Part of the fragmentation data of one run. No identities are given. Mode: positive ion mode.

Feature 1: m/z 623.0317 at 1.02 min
# major [> 25 %]
393.9697, 455.9890, 475.9931, 477.9915, 540.0085, 623.0311
# minor [≤ 25 %]
210.0789, 331.9536

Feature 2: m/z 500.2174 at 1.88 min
# major [> 25 %]
291.1447
# minor [≤ 25 %]
86.0596, 123.0658, 131.0809, 245.1033, 261.0976, 261.1223, 292.1483, 369.2037, 369.7058

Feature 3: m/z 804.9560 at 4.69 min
# major [> 25 %]
229.1544, 530.2968, 531.2999
# minor [≤ 25 %]
70.0653, 155.0811, 230.1574, 302.1498, 308.1973, 376.2229, 532.3040

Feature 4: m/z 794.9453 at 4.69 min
# major [> 25 %]
229.1544, 530.2971
# minor [≤ 25 %]
120.0808, 127.0862, 155.0814, 230.1579, 302.1501, 376.2231, 531.3002, 532.3037

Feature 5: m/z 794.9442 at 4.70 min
# major [> 25 %]
229.1543, 530.2968
# minor [≤ 25 %]
127.0865, 155.0813, 230.1576, 302.1500, 376.2231, 399.2031, 531.3002, 532.3033

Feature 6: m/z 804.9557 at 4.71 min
# major [> 25 %]
229.1547, 530.2975, 531.2995
# minor [≤ 25 %]
70.0651, 127.0864, 155.0813, 230.1585, 302.1504, 308.1976, 376.2238

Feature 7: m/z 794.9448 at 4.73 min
# major [> 25 %]
229.1546, 530.2970
# minor [≤ 25 %]
127.0866, 155.0815, 230.1578, 302.1500, 376.2234, 399.2027, 531.3005, 532.3043

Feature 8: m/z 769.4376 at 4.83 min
# major [> 25 %]
229.1551, 530.2980, 531.3015
# minor [≤ 25 %]
155.0819, 230.1144, 230.1583, 244.1304, 245.1313, 302.1509, 532.3054

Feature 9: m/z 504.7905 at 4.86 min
# major [> 25 %]
230.1133
# minor [≤ 25 %]
70.0649, 72.0805, 101.0708, 197.1283, 213.0869, 226.1187, 231.1160, 339.2030, 468.2451

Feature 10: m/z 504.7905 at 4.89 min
# major [> 25 %]
230.1133
# minor [≤ 25 %]
70.0649, 101.0708, 197.1286, 213.0870, 226.1185, 231.1165, 325.1875, 339.2033, 468.2456

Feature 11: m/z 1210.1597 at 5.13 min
# major [> 25 %]
1001.5079, 1002.5114
# minor [≤ 25 %]
594.3261, 852.4833, 1003.5136, 1004.5190

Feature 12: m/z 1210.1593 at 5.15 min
# major [> 25 %]
1001.5063, 1002.5106
# minor [≤ 25 %]
594.3251, 852.4807, 1003.5122, 1004.5156

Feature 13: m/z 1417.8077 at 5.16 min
# major [> 25 %]
1417.8014
# minor [≤ 25 %]
566.3292, 790.4146, 852.4811, 853.4855, 1001.5068

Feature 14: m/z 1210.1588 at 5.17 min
# major [> 25 %]
1001.5081, 1002.5113
# minor [≤ 25 %]
594.3268, 790.4107, 852.4818, 1003.5145, 1004.5167

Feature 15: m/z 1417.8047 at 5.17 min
# major [> 25 %]
1417.8029
# minor [≤ 25 %]
790.4165, 852.4821, 853.4858, 1001.5094

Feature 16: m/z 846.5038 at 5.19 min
# major [> 25 %]
275.1967
# minor [≤ 25 %]
114.0547, 116.0706, 131.0814, 149.0921, 215.1391, 257.1861, 276.2001, 440.2514

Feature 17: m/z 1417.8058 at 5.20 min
# major [> 25 %]
1417.8047
# minor [≤ 25 %]
790.4140, 791.4167, 852.4825, 853.4848

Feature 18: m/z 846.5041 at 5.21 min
# major [> 25 %]
275.1964
# minor [≤ 25 %]
114.0547, 116.0704, 131.0815, 149.0922, 215.1385, 257.1863, 276.1998, 440.2493

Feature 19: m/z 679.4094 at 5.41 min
# major [> 25 %]
213.1230
# minor [≤ 25 %]
70.0647, 72.0801, 110.0712, 116.0706, 197.1270, 211.1436, 214.1263, 229.1538, 679.4025

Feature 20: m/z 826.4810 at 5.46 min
# major [> 25 %]
229.1543, 552.3751, 553.3776
# minor [≤ 25 %]
183.1491, 211.1439, 230.1579, 324.2286, 342.2386, 365.2187, 594.3243

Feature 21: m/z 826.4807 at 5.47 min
# major [> 25 %]
229.1549, 552.3759, 553.3792
# minor [≤ 25 %]
183.1496, 211.1445, 230.1571, 324.2285, 342.2398, 365.2192, 594.3251

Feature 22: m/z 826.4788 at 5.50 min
# major [> 25 %]
229.1548, 552.3761, 553.3787
# minor [≤ 25 %]
183.1493, 211.1443, 230.1588, 324.2286, 365.2189, 554.3812, 594.3272

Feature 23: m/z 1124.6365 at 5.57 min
# major [> 25 %]
583.3243, 926.4959, 1124.6326
# minor [≤ 25 %]
342.1814, 344.1812, 455.2647, 584.3271, 781.4611, 782.4625, 927.4991

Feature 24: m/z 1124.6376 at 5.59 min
# major [> 25 %]
583.3240, 926.4967, 1124.6335
# minor [≤ 25 %]
342.1818, 344.1819, 455.2656, 584.3271, 781.4598, 782.4628, 927.4980

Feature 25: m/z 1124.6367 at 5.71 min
# major [> 25 %]
583.3244, 926.4971, 1124.6335
# minor [≤ 25 %]
342.1825, 344.1822, 455.2652, 472.2401, 584.3280, 781.4606, 927.4995

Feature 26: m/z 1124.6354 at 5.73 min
# major [> 25 %]
583.3240, 926.4965, 1124.6333
# minor [≤ 25 %]
342.1812, 344.1817, 455.2651, 472.2400, 584.3275, 781.4593, 927.4994

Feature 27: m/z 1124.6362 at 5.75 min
# major [> 25 %]
583.3239, 926.4973, 1124.6321
# minor [≤ 25 %]
342.1812, 344.1818, 455.2653, 584.3268, 781.4601, 782.4628, 927.4996

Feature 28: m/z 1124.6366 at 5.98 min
# major [> 25 %]
583.3240, 781.4613, 926.4994, 927.5025, 1124.6346
# minor [≤ 25 %]
342.1811, 344.1816, 455.2651, 584.3267, 782.4645

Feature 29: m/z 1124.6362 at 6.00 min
# major [> 25 %]
583.3240, 781.4615, 926.4992, 927.5020, 1124.6346
# minor [≤ 25 %]
342.1813, 344.1816, 455.2650, 584.3271, 782.4647

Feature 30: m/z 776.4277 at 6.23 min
# major [> 25 %]
245.1132, 725.4177, 776.4236
# minor [≤ 25 %]
70.0650, 230.1138, 246.1167, 296.1974, 331.1614, 583.3243, 726.4212

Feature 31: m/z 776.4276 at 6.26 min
# major [> 25 %]
245.1134, 725.4186, 776.4234
# minor [≤ 25 %]
70.0652, 230.1139, 246.1167, 296.1971, 331.1610, 583.3243, 726.4203

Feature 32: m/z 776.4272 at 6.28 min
# major [> 25 %]
245.1137, 725.4196, 776.4235
# minor [≤ 25 %]
70.0650, 230.1142, 246.1172, 296.1969, 331.1621, 583.3255, 726.4214

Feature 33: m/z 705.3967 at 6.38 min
# major [> 25 %]
230.1136
# minor [≤ 25 %]
70.0651, 183.1493, 213.0865, 229.1553, 231.1173, 310.2126, 337.2234, 530.2980, 705.3936

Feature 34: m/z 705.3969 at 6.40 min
# major [> 25 %]
230.1133
# minor [≤ 25 %]
70.0648, 183.1484, 213.0870, 229.1547, 231.1165, 310.2114, 337.2235, 530.2960, 705.3925

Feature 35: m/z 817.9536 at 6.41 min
# major [> 25 %]
230.1133, 817.9479
# minor [≤ 25 %]
70.0652, 183.1493, 211.1446, 229.1545, 231.1166, 244.1277, 337.2231, 815.5078

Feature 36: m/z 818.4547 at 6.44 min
# major [> 25 %]
230.1134, 818.4490
# minor [≤ 25 %]
70.0652, 183.1494, 229.1551, 231.1167, 244.1310, 337.2246, 365.2190, 594.3250

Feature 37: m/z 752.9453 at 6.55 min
# major [> 25 %]
263.1388, 360.1919
# minor [≤ 25 %]
70.0649, 183.1483, 211.1435, 229.1553, 264.1430, 361.1952, 459.2584, 752.9401

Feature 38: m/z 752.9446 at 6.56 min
# major [> 25 %]
263.1393, 360.1919
# minor [≤ 25 %]
70.0651, 211.1439, 229.1557, 264.1423, 361.1946, 459.2623, 751.4355, 752.9397

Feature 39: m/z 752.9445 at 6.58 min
# major [> 25 %]
263.1387, 360.1917
# minor [≤ 25 %]
70.0648, 72.0805, 211.1436, 229.1540, 264.1416, 361.1950, 459.2598, 752.9398

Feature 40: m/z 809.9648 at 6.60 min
# major [> 25 %]
360.1916, 809.9583
# minor [≤ 25 %]
70.0650, 200.1392, 215.1394, 217.1328, 229.1543, 263.1385, 361.1959, 383.2281

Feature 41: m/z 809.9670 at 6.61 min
# major [> 25 %]
360.1918, 809.9590
# minor [≤ 25 %]
70.0651, 215.1393, 229.1546, 244.1284, 263.1396, 283.1082, 361.1954, 383.2305

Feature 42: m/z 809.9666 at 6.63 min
# major [> 25 %]
360.1923
# minor [≤ 25 %]
70.0650, 215.1386, 229.1546, 255.1117, 263.1393, 361.1954, 383.2306, 459.2603, 809.9628

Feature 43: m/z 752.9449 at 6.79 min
# major [> 25 %]
263.1391, 360.1919
# minor [≤ 25 %]
70.0649, 72.0805, 211.1445, 264.1425, 361.1950, 362.1983, 459.2603, 752.9412

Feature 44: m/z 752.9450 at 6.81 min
# major [> 25 %]
263.1388, 360.1916
# minor [≤ 25 %]
70.0648, 72.0805, 211.1438, 264.1420, 361.1950, 362.1974, 459.2599, 752.9407

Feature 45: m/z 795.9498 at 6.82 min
# major [> 25 %]
215.1386, 795.9471
# minor [≤ 25 %]
70.0648, 155.0807, 216.1422, 229.1549, 245.1135, 316.1869, 739.4114, 740.4185

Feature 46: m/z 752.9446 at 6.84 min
# major [> 25 %]
263.1387, 360.1914
# minor [≤ 25 %]
70.0650, 195.1133, 211.1437, 264.1418, 361.1949, 362.1976, 459.2605, 752.9402

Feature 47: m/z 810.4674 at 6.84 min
# major [> 25 %]
360.1919
# minor [≤ 25 %]
200.1401, 229.1550, 245.1138, 263.1388, 264.1430, 361.1953, 459.2590, 807.4448, 810.4625

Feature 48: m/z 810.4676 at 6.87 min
# major [> 25 %]
360.1916
# minor [≤ 25 %]
70.0648, 229.1549, 230.1141, 245.1132, 263.1390, 361.1946, 807.4394, 808.4422, 810.4622

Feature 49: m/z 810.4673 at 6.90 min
# major [> 25 %]
360.1923
# minor [≤ 25 %]
70.0654, 229.1561, 245.1134, 263.1392, 361.1946, 807.4383, 807.9424, 808.4500, 810.4617

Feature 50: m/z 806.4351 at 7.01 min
# major [> 25 %]
230.1138, 245.1134, 806.4314
# minor [≤ 25 %]
70.0651, 215.1387, 231.1171, 583.3255, 594.3276, 611.3534, 799.4703

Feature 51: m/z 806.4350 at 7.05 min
# major [> 25 %]
230.1132, 245.1131
# minor [≤ 25 %]
70.0648, 213.0875, 215.1387, 231.1162, 337.2233, 583.3257, 611.3538, 806.4299

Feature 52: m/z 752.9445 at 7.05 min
# major [> 25 %]
263.1389, 360.1916
# minor [≤ 25 %]
70.0648, 116.0698, 229.1538, 245.1148, 264.1437, 361.1945, 750.9135, 752.9396

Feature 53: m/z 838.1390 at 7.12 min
# major [> 25 %]
245.1130, 838.1329
# minor [≤ 25 %]
70.0652, 229.1547, 244.1290, 246.1163, 342.1803, 583.3252, 653.3601, 836.4586

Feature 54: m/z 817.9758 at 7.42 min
# major [> 25 %]
230.1134, 817.9698
# minor [≤ 25 %]
70.0646, 183.1492, 213.0873, 229.1544, 231.1169, 337.2252, 365.2193, 594.3247

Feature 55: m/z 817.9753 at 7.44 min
# major [> 25 %]
230.1133, 817.9729
# minor [≤ 25 %]
70.0649, 183.1496, 213.0863, 231.1162, 245.1137, 337.2234, 365.2181, 594.3243

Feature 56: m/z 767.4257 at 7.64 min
# major [> 25 %]
245.1130
# minor [≤ 25 %]
70.0650, 155.0815, 229.1536, 246.1166, 310.2148, 583.3236, 710.4222, 711.4269, 767.4213

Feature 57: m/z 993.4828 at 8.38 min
# major [> 25 %]
283.1075, 993.4802
# minor [≤ 25 %]
230.1127, 284.1107, 303.1125, 337.2233, 365.2177, 372.1708, 594.3240, 876.4235

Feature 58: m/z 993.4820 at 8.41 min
# major [> 25 %]
283.1078, 993.4808
# minor [≤ 25 %]
230.1135, 284.1114, 303.1125, 365.2185, 372.1706, 400.1655, 594.3234, 876.4254

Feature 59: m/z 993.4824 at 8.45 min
# major [> 25 %]
283.1077, 993.4792
# minor [≤ 25 %]
230.1133, 255.1129, 284.1110, 303.1126, 372.1713, 400.1658, 594.3221, 876.4237

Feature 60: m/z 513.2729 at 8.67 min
# major [> 25 %]
291.1451
# minor [≤ 25 %]
70.0651, 123.0662, 223.1325, 230.1156, 245.1054, 261.0982, 275.1132, 292.1477, 513.2691

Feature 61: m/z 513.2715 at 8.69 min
# major [> 25 %]
291.1450
# minor [≤ 25 %]
123.0661, 223.1329, 230.1158, 245.1040, 261.0982, 275.1141, 276.1216, 292.1479, 513.2687

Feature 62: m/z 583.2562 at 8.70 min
# major [> 25 %]
583.2532
# minor [≤ 25 %]
245.1134, 251.1171, 280.1449, 304.1180, 305.1224, 319.1294, 343.1290, 402.1812, 403.1859

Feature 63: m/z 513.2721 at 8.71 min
# major [> 25 %]
291.1448
# minor [≤ 25 %]
123.0664, 223.1327, 230.1166, 245.1035, 261.0987, 275.1147, 276.1210, 292.1477, 513.2696

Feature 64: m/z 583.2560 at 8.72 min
# major [> 25 %]
583.2542
# minor [≤ 25 %]
245.1124, 251.1173, 280.1445, 304.1179, 319.1284, 343.1288, 402.1797, 403.1859, 568.2308

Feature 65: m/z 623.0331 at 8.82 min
# major [> 25 %]
393.9716, 475.9941, 477.9889, 540.0059, 558.0153, 621.4174, 623.0310
# minor [≤ 25 %]
413.9765, 415.9730, 455.9870

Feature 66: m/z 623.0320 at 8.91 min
# major [> 25 %]
393.9704, 455.9889, 475.9930, 477.9900, 540.0069, 558.0160, 623.0297
# minor [≤ 25 %]
331.9524, 351.9605, 413.9787

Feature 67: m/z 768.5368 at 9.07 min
# major [> 25 %]
376.2582, 393.2855, 398.2407
# minor [≤ 25 %]
377.2617, 378.2649, 394.2866, 395.2309, 582.8569

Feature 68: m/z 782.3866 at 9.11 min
# major [> 25 %]
283.1075, 303.1128
# minor [≤ 25 %]
229.1544, 255.1134, 275.1183, 284.1112, 344.1761, 372.1702, 665.3268, 782.3843

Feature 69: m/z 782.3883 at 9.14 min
# major [> 25 %]
283.1071, 303.1118
# minor [≤ 25 %]
229.1547, 255.1125, 275.1176, 284.1100, 344.1749, 372.1702, 665.3257, 782.3849

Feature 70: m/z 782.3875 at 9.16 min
# major [> 25 %]
283.1072, 303.1121
# minor [≤ 25 %]
229.1545, 255.1121, 275.1173, 284.1107, 344.1755, 372.1705, 665.3271, 782.3846

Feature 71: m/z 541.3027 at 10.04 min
# major [> 25 %]
291.1449
# minor [≤ 25 %]
123.0665, 261.0978, 292.1484, 541.3010

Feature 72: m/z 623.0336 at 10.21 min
# major [> 25 %]
331.9526, 393.9698, 455.9858, 475.9919, 477.9898, 540.0048, 558.0158, 623.0314
# minor [≤ 25 %]
413.9790, 415.9736

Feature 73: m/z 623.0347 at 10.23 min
# major [> 25 %]
393.9705, 455.9874, 475.9934, 477.9908, 540.0075, 558.0181, 623.0320
# minor [≤ 25 %]
331.9537, 413.9770, 415.9742

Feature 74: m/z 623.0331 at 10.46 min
# major [> 25 %]
331.9529, 393.9715, 413.9774, 455.9881, 475.9929, 477.9902, 540.0060, 558.0159, 623.0316
# minor [≤ 25 %]
415.9718

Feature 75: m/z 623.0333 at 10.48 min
# major [> 25 %]
393.9711, 455.9872, 475.9937, 477.9901, 540.0051, 558.0140, 623.0307
# minor [≤ 25 %]
289.9427, 331.9535, 413.9766

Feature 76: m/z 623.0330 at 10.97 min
# major [> 25 %]
331.9539, 393.9725, 413.9784, 455.9891, 475.9946, 477.9888, 540.0059, 558.0150, 623.0311
# minor [≤ 25 %]
415.9731

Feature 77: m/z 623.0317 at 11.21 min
# major [> 25 %]
331.9521, 393.9705, 455.9869, 475.9924, 477.9900, 540.0058, 558.0140, 623.0319
# minor [≤ 25 %]
351.9588, 413.9778

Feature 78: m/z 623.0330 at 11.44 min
# major [> 25 %]
393.9706, 455.9868, 475.9944, 477.9908, 540.0084, 558.0161, 623.0318
# minor [≤ 25 %]
331.9536, 413.9772, 415.9712

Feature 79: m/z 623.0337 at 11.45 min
# major [> 25 %]
393.9717, 475.9931, 477.9893, 540.0062, 623.0320
# minor [≤ 25 %]
331.9541, 413.9771, 415.9734, 455.9883, 558.0165

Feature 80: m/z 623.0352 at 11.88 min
# major [> 25 %]
331.9546, 393.9718, 455.9878, 475.9953, 477.9888, 540.0071, 623.0320
# minor [≤ 25 %]
413.9760, 415.9732, 558.0174

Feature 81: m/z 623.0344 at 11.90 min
# major [> 25 %]
393.9712, 455.9875, 475.9935, 477.9906, 540.0067, 623.0308
# minor [≤ 25 %]
331.9539, 413.9754, 415.9742, 558.0170

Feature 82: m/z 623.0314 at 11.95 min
# major [> 25 %]
393.9717, 475.9951, 477.9898, 540.0059, 623.0314
# minor [≤ 25 %]
331.9542, 413.9763, 415.9722, 455.9872, 558.0145

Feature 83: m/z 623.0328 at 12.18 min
# major [> 25 %]
393.9707, 455.9878, 475.9945, 477.9906, 540.0062, 558.0172, 623.0323
# minor [≤ 25 %]
331.9525, 351.9602, 415.9750

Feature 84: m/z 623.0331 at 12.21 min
# major [> 25 %]
393.9708, 455.9880, 475.9960, 477.9909, 540.0068, 558.0179, 623.0306
# minor [≤ 25 %]
351.9614, 413.9774, 415.9730

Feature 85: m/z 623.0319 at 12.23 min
# major [> 25 %]
393.9717, 413.9792, 475.9944, 477.9901, 540.0064, 558.0175, 623.0315
# minor [≤ 25 %]
331.9543, 415.9731, 455.9886

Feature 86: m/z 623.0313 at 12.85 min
# major [> 25 %]
393.9709, 477.9885, 540.0064, 558.0152, 623.0306
# minor [≤ 25 %]
289.9446, 331.9527, 413.9778, 455.9884, 475.9932

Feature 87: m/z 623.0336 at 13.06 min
# major [> 25 %]
393.9709, 413.9768, 475.9962, 477.9916, 540.0063, 558.0187, 623.0315
# minor [≤ 25 %]
331.9553, 415.9726, 455.9874

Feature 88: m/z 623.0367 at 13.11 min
# major [> 25 %]
331.9538, 393.9725, 475.9953, 477.9902, 540.0070, 558.0164, 623.0322
# minor [≤ 25 %]
413.9785, 415.9745, 455.9867

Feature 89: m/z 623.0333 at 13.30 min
# major [> 25 %]
331.9534, 393.9713, 455.9890, 475.9928, 477.9900, 540.0070, 558.0159, 623.0298
# minor [≤ 25 %]
413.9763, 415.9734

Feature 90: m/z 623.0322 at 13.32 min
# major [> 25 %]
331.9551, 393.9711, 413.9781, 455.9881, 475.9957, 477.9886, 540.0064, 558.0164, 623.0322
# minor [≤ 25 %]
351.9604

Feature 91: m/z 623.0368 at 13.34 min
# major [> 25 %]
289.9426, 331.9565, 393.9714, 455.9873, 475.9930, 477.9910, 540.0068, 558.0179, 623.0327
# minor [≤ 25 %]
413.9785

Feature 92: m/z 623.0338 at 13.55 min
# major [> 25 %]
331.9528, 393.9714, 475.9930, 477.9897, 540.0073, 558.0168, 623.0308
# minor [≤ 25 %]
413.9764, 415.9730, 455.9875

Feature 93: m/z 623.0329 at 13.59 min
# major [> 25 %]
393.9716, 455.9866, 475.9935, 477.9899, 540.0067, 623.0320
# minor [≤ 25 %]
331.9554, 413.9770, 415.9731

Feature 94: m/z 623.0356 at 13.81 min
# major [> 25 %]
393.9706, 415.9712, 455.9875, 475.9953, 477.9888, 540.0087, 558.0150, 623.0323
# minor [≤ 25 %]
331.9533, 413.9772

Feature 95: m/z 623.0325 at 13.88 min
# major [> 25 %]
393.9719, 413.9769, 455.9872, 475.9931, 477.9883, 540.0061, 558.0157, 623.0322
# minor [≤ 25 %]
331.9547, 351.9598

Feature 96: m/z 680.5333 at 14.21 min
# major [> 25 %]
350.2570, 353.2658
# minor [≤ 25 %]
231.1434, 350.7592, 351.2592, 354.2684, 515.3942, 515.8961, 516.3981

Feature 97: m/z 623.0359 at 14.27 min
# major [> 25 %]
331.9537, 393.9724, 413.9789, 455.9867, 475.9939, 477.9893, 540.0071, 558.0211, 623.0335
# minor [≤ 25 %]
415.9723

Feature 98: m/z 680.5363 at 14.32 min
# major [> 25 %]
353.2660
# minor [≤ 25 %]
231.1430, 350.2581, 350.7596, 354.2695, 387.2423, 515.3953, 515.8952, 516.3992

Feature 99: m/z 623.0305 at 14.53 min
# major [> 25 %]
331.9536, 393.9690, 413.9753, 415.9726, 455.9886, 475.9937, 477.9884, 540.0067, 558.0162, 623.0302

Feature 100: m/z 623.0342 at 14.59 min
# major [> 25 %]
331.9519, 393.9712, 455.9856, 475.9933, 477.9900, 540.0060, 558.0170, 623.0303
# minor [≤ 25 %]
413.9760, 415.9709

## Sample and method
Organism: Burkholderia
Acquired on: impact
Sample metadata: strain: Burkholderia multivorans CF-2; time: 48 h; medium: LB; extract: solid-phase extraction
Dataset: Burkholderia trimethoprim LB
MassIVE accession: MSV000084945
